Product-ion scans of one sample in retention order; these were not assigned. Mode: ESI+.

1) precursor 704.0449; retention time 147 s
Peak m/z;norm. int.
644.0107;100
645.0159;19
602.0266;16

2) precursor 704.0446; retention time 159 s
Peak m/z;norm. int.
644.0132;100
645.0157;13
602.0253;9

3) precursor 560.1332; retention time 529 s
Peak m/z;norm. int.
560.1295;100
357.0657;11
302.0562;11
358.0628;10

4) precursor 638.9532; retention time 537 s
Peak m/z;norm. int.
233.1748;100

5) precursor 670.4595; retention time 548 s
Peak m/z;norm. int.
670.4577;100
117.0913;5

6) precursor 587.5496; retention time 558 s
Peak m/z;norm. int.
587.5483;100
587.4198;3

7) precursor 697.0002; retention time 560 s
Peak m/z;norm. int.
117.0900;100
311.2912;39

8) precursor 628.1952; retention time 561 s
Peak m/z;norm. int.
355.0690;100
223.0626;62
299.0616;47
285.0084;35
356.0701;35
371.1009;26
357.0670;21
225.0412;21
359.0293;18
300.0615;15
281.0500;14
224.0633;11
286.0107;10
429.0885;10
73.0472;9
297.0818;9
360.0294;8
266.9959;8
372.1013;8
167.0555;7
341.0177;7
287.0066;7
301.0567;6
361.0258;6
149.0430;6
373.0957;5
226.0421;5
430.0897;4
207.0331;4

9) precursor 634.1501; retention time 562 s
Peak m/z;norm. int.
634.1531;100
358.0704;52
357.0675;47
223.0626;35
356.0734;35
301.0612;30
355.0675;26
225.0613;26
302.0599;22
361.0273;21
300.0630;21
227.0411;20
287.0072;18
285.0056;17
73.0483;16
374.1035;15
299.0646;15
226.0426;15
359.0677;14
224.0629;14
373.1026;14
288.0043;12
432.0872;12
298.0844;12
286.0090;11
226.9494;9
359.0241;9
283.0523;7
149.0446;7
362.0188;7
360.0245;7
363.0345;6
297.0833;6

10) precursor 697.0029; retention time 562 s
Peak m/z;norm. int.
117.0894;100
175.1296;72
693.4615;71

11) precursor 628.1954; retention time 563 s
Peak m/z;norm. int.
355.0696;100
223.0631;56
299.0609;55
356.0706;35
285.0093;33
225.0425;28
371.1005;23
359.0287;19
281.0496;14
357.0656;14
224.0620;14
300.0623;12
266.9995;10
360.0285;10
429.0888;9
297.0817;9
286.0088;9
373.0908;7
73.0474;7
372.0994;7
149.0437;7
167.0543;6
341.0170;6
91.0580;5
301.0599;5
361.0244;5
226.0431;5
207.0326;5

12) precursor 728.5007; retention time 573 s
Peak m/z;norm. int.
728.5004;100
117.0902;7
184.8862;4

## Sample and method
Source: Mus musculus
Mass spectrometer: maXis
Preparation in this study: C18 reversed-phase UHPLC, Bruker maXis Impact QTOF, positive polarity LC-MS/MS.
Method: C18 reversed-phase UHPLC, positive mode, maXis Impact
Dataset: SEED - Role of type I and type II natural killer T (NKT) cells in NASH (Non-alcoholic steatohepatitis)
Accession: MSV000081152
